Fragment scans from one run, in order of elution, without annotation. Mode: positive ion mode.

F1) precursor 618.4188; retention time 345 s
mz 193.086 abund 31, mz 195.101 abund 4, mz 211.097 abund 5, mz 217.123 abund 4, mz 221.081 abund 28, mz 239.091 abund 100, mz 245.119 abund 4, mz 257.102 abund 29, mz 277.142 abund 5, mz 295.153 abund 5, mz 313.163 abund 37, mz 334.126 abund 4, mz 446.253 abund 22, mz 558.374 abund 6

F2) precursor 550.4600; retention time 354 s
mz 136.112 abund 5, mz 164.108 abund 5, mz 190.159 abund 8, mz 218.154 abund 9, mz 219.186 abund 100, mz 235.180 abund 10, mz 236.165 abund 27, mz 263.175 abund 84, mz 264.160 abund 19, mz 291.170 abund 60, mz 309.180 abund 40, mz 419.416 abund 6, mz 433.119 abund 5, mz 543.729 abund 7

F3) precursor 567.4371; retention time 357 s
mz 75.900 abund 3, mz 91.929 abund 5, mz 126.071 abund 4, mz 202.122 abund 18, mz 222.189 abund 5, mz 223.146 abund 4, mz 243.154 abund 4, mz 247.841 abund 4, mz 248.128 abund 62, mz 266.139 abund 35, mz 311.294 abund 51, mz 312.297 abund 100, mz 338.908 abund 5

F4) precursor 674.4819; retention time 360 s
mz 165.091 abund 7, mz 175.075 abund 9, mz 193.086 abund 38, mz 195.102 abund 11, mz 211.096 abund 10, mz 221.081 abund 37, mz 239.091 abund 100, mz 257.102 abund 54, mz 294.133 abund 7, mz 313.164 abund 19, mz 335.218 abund 8, mz 369.229 abund 8

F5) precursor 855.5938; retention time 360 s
mz 89.875 abund 6, mz 91.927 abund 6, mz 268.170 abund 7, mz 287.164 abund 8, mz 296.164 abund 10, mz 314.174 abund 50, mz 332.187 abund 35, mz 333.171 abund 7, mz 342.171 abund 19, mz 360.182 abund 42, mz 378.191 abund 100, mz 396.202 abund 6, mz 434.253 abund 9, mz 452.264 abund 10

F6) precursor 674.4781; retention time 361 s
mz 175.075 abund 3, mz 193.086 abund 11, mz 211.097 abund 14, mz 221.081 abund 14, mz 239.091 abund 100, mz 257.101 abund 19, mz 299.114 abund 3, mz 313.163 abund 3, mz 335.220 abund 16, mz 403.190 abund 3, mz 421.256 abund 3

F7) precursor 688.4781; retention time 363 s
mz 207.102 abund 4, mz 216.138 abund 5, mz 244.134 abund 8, mz 253.107 abund 12, mz 262.143 abund 3, mz 290.138 abund 6, mz 305.172 abund 4, mz 308.148 abund 10, mz 327.179 abund 3, mz 404.204 abund 6, mz 516.329 abund 13, mz 576.349 abund 6, mz 628.454 abund 16, mz 688.475 abund 100

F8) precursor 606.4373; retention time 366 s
mz 138.941 abund 3, mz 140.989 abund 3, mz 246.231 abund 3, mz 258.149 abund 14, mz 262.145 abund 3, mz 276.159 abund 34, mz 304.153 abund 19, mz 322.164 abund 100, mz 322.197 abund 5, mz 434.293 abund 27, mz 546.415 abund 6, mz 601.158 abund 3

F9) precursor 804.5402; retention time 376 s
mz 81.070 abund 3, mz 86.096 abund 18, mz 146.982 abund 36, mz 621.485 abund 27, mz 736.534 abund 100, mz 745.471 abund 11, mz 804.548 abund 13

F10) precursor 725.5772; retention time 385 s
mz 169.050 abund 6, mz 218.155 abund 19, mz 244.134 abund 50, mz 246.149 abund 55, mz 274.143 abund 10, mz 290.137 abund 45, mz 294.133 abund 100, mz 308.149 abund 6, mz 312.143 abund 42, mz 318.133 abund 11, mz 336.143 abund 70, mz 392.207 abund 25, mz 662.443 abund 10, mz 680.455 abund 7

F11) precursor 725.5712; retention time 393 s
mz 208.133 abund 46, mz 250.144 abund 100, mz 294.132 abund 24, mz 312.144 abund 15, mz 345.295 abund 3

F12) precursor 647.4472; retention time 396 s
mz 91.928 abund 3, mz 165.056 abund 3, mz 211.060 abund 9, mz 363.176 abund 4, mz 367.109 abund 5, mz 423.168 abund 16, mz 461.957 abund 3, mz 475.303 abund 5, mz 479.237 abund 18, mz 504.957 abund 2, mz 535.296 abund 39, mz 587.426 abund 15, mz 591.363 abund 23, mz 647.442 abund 100

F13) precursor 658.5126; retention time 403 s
mz 84.037 abund 5, mz 135.081 abund 6, mz 153.091 abund 6, mz 177.091 abund 6, mz 181.085 abund 20, mz 209.082 abund 8, mz 223.097 abund 10, mz 227.091 abund 100, mz 269.102 abund 23, mz 388.770 abund 6, mz 542.314 abund 7, mz 546.381 abund 10, mz 547.581 abund 5

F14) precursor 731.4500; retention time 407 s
mz 81.070 abund 5, mz 91.928 abund 4, mz 156.964 abund 18, mz 301.210 abund 7, mz 325.211 abund 5, mz 346.961 abund 4, mz 425.367 abund 4, mz 453.240 abund 7, mz 475.218 abund 8, mz 522.580 abund 4, mz 602.521 abund 27, mz 731.461 abund 100

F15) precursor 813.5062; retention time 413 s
mz 116.992 abund 4, mz 279.045 abund 10, mz 338.273 abund 5, mz 533.268 abund 21, mz 555.047 abund 5, mz 557.268 abund 24, mz 813.511 abund 100

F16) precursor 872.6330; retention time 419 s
mz 146.982 abund 58, mz 171.042 abund 54, mz 184.074 abund 51, mz 282.066 abund 50, mz 336.228 abund 57, mz 461.232 abund 57, mz 621.487 abund 61, mz 700.473 abund 93, mz 812.592 abund 100

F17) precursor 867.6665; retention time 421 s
mz 244.171 abund 10, mz 270.148 abund 34, mz 272.164 abund 14, mz 288.158 abund 32, mz 290.174 abund 12, mz 298.144 abund 26, mz 300.161 abund 10, mz 316.154 abund 42, mz 334.164 abund 10, mz 344.149 abund 13, mz 362.161 abund 83, mz 380.170 abund 100, mz 436.233 abund 33, mz 731.457 abund 48

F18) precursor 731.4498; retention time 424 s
mz 81.975 abund 3, mz 91.925 abund 5, mz 133.899 abund 3, mz 156.964 abund 18, mz 301.210 abund 12, mz 325.211 abund 5, mz 453.235 abund 7, mz 475.219 abund 15, mz 602.524 abund 27, mz 731.461 abund 100

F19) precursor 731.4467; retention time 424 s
mz 91.925 abund 14, mz 95.086 abund 13, mz 152.062 abund 10, mz 156.964 abund 79, mz 196.995 abund 16, mz 301.211 abund 25, mz 325.211 abund 20, mz 330.906 abund 11, mz 451.220 abund 21, mz 475.218 abund 51, mz 576.507 abund 16, mz 602.525 abund 100, mz 602.608 abund 13

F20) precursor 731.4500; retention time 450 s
mz 81.070 abund 4, mz 83.081 abund 4, mz 156.964 abund 27, mz 165.939 abund 4, mz 196.995 abund 9, mz 301.211 abund 6, mz 325.213 abund 6, mz 392.325 abund 4, mz 451.219 abund 5, mz 475.217 abund 19, mz 602.521 abund 40, mz 717.383 abund 4, mz 731.459 abund 100

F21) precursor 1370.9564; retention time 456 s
mz 327.076 abund 4, mz 383.140 abund 16, mz 439.204 abund 49, mz 495.266 abund 100, mz 551.329 abund 51, mz 607.392 abund 51, mz 663.455 abund 80, mz 708.508 abund 7

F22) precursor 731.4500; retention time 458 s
mz 81.070 abund 17, mz 99.911 abund 10, mz 107.866 abund 14, mz 124.937 abund 26, mz 156.964 abund 63, mz 301.209 abund 23, mz 325.211 abund 19, mz 453.239 abund 41, mz 475.218 abund 55, mz 602.520 abund 100

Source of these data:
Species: Zea mays, Bacillus subtilis
MS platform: Q-Exactive
Preparation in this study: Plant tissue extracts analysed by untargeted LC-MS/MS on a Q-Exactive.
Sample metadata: material: root; time: time point T4
Project: Corn Time Laps II
Repository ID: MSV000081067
